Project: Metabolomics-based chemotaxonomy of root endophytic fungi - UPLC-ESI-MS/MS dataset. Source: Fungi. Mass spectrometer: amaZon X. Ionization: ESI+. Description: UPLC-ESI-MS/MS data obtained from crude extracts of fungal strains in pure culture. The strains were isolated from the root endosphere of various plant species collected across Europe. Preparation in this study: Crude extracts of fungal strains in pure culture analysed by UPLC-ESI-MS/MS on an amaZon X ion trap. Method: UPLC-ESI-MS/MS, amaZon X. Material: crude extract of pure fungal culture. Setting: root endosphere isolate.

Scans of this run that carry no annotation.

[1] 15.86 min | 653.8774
     mass  height %
  255.145         2
  271.184        10
  313.169        47
  314.178        11
  329.172        22
  330.199         3
  371.215       100
  372.178        18
  373.207         4

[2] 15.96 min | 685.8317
     mass  height %
  329.155        11
  371.222        32
  372.212         6
  387.210        18
  388.182         4
  389.182         2
  427.233         2
  429.258       100
  430.310        20
  431.254         4

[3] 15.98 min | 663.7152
     mass  height %
  218.177         3
  236.200         3
  297.253        14
  298.284         2
  311.144         3
  336.111        31
  337.127         4
  354.155         3
  383.092         3
  386.238         2
  406.233         3
  409.405         2
  449.281        15
  450.106         3
  481.210         3
  489.292         5
  490.392         5
  495.284        30
  496.256        22
  549.299        39
  550.268        10
  551.287        98
  551.925         3
  552.273        47
  553.307         7
  603.678         3
  606.749         4
  607.292       100
  608.308        36
  608.797         2
  617.308        12
  618.341         4
  619.316         3
  623.368         3
  627.346         2
  645.304         5

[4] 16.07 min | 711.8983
     mass  height %
  329.166        11
  330.156         3
  371.201        41
  372.208         7
  387.211        22
  388.181         3
  429.255       100
  430.299        21
  431.219         3

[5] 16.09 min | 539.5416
     mass  height %
  175.084         5
  197.077        18
  205.188         5
  213.157        12
  252.053         6
  254.282        14
  255.099       100
  256.169        18
  282.178        14
  283.204         7
  287.029         5
  300.299         7
  308.274         4
  311.377         5
  313.254         5
  314.149         4
  327.227        10
  381.301         5
  383.250         4
  395.186        11
  400.491         4
  409.335         6
  411.280         8
  425.397         5
  426.229         4
  439.241         4
  441.025         4
  446.524         4
  471.355        28
  472.339        17
  481.247         5
  483.179         5
  487.212         6
  494.457         5
  521.466         9
  523.316        18

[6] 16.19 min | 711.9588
     mass  height %
  329.175        15
  330.141         2
  371.221        33
  372.269         5
  387.192        20
  388.192         5
  429.238       100
  430.248        18
  431.293         3
  665.612         3

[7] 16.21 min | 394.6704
     mass  height %
  125.136         3
  130.161         7
  134.093       100
  135.113         8
  170.064         5
  212.206         5
  213.102         3
  227.080         3
  228.260         3
  237.100         3
  239.114         4
  240.185         3
  249.090         3
  251.308         6
  253.122         6
  267.144         8
  268.124        16
  269.200         6
  282.196        41
  283.049         4
  283.292         4
  284.244         4
  293.217         4
  308.159         6
  311.240         4
  322.259        26
  323.194        41
  324.203         5
  336.171         3
  337.258         3
  348.244         3
  349.205         3
  350.204         3
  375.224         7
  376.245         3
  377.155        24

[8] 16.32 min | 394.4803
     mass  height %
  134.076       100
  135.078         8
  199.068         2
  224.156         5
  249.004         2
  251.113         3
  252.147         5
  267.112         2
  268.091         9
  269.153        10
  282.245        10
  283.259         3
  295.239         2
  302.226         2
  308.126         4
  311.219         2
  322.217        22
  323.229        31
  324.233         4
  335.307         3
  348.152         3
  349.217         3
  375.304         5
  376.202         4
  377.293         3

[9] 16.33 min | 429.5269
     mass  height %
  137.114         6
  149.087        10
  159.138         4
  163.120        26
  164.066         4
  165.054       100
  166.048         9
  173.075         4
  175.075        11
  177.077         7
  187.141         6
  189.073         4
  191.045        12
  201.089         6
  203.197         3
  205.074        25
  206.083         3
  215.127         4
  219.115        15
  233.128         3
  243.094         3
  247.149         3
  261.085        10
  275.247         6
  289.210         3
  303.234         3
  309.243         3
  311.270         5
  317.191         4
  359.188         5
  385.237         4
  401.322        31
  402.342         7
  409.297         4
  411.350        20
  412.358         9

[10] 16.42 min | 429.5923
     mass  height %
  137.009        13
  149.067        14
  159.000         9
  163.052        43
  165.083       100
  166.112        21
  175.108        19
  177.227        11
  178.115        10
  190.989        20
  203.078        14
  205.056        11
  226.908        13
  261.113        20
  290.005        10
  294.812        11
  309.217         9
  311.266        68
  312.159        14
  312.379        12
  315.835        10
  318.201         9
  359.259         9
  362.148        10
  362.850        24
  371.023         8
  388.335         8
  393.251         8
  395.319         8
  401.354        40
  410.182         9
  410.348        14
  411.248        20
  411.651        11
  412.341        20
  413.303        10

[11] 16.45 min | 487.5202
     mass  height %
  157.194        10
  163.124         8
  201.136        11
  217.117        12
  218.863         8
  241.067         7
  247.138         9
  259.252        12
  305.106       100
  308.104         7
  315.098        10
  318.161        10
  318.967         8
  343.271         9
  344.158         7
  359.212         7
  361.324         7
  371.243         8
  374.119         9
  384.367        13
  417.223         9
  418.420         8
  424.179         9
  428.241        10
  429.342        10
  435.397        10
  439.380        11
  440.292         8
  441.176        11
  467.245        12
  468.383        23
  469.325        21
  470.399        17
  471.373        15
  472.266         9
  485.320        17

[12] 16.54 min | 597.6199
     mass  height %
  213.052         3
  247.234         3
  255.109        39
  256.054         8
  267.159         5
  271.143        14
  273.179         3
  302.292         3
  303.221         3
  313.172       100
  314.185        13
  315.237         5
  317.166         8
  319.199         4
  327.144         4
  340.339         3
  343.133         3
  349.210         3
  363.273         3
  371.146         4
  439.391         3
  479.384         2
  514.334         2
  521.324         6
  522.349         3
  528.475         3
  530.868         2
  539.490         2
  552.239         4
  561.178         2
  565.341         5
  576.397         3
  579.385         8
  579.933         2
  580.455         2
  596.114         3
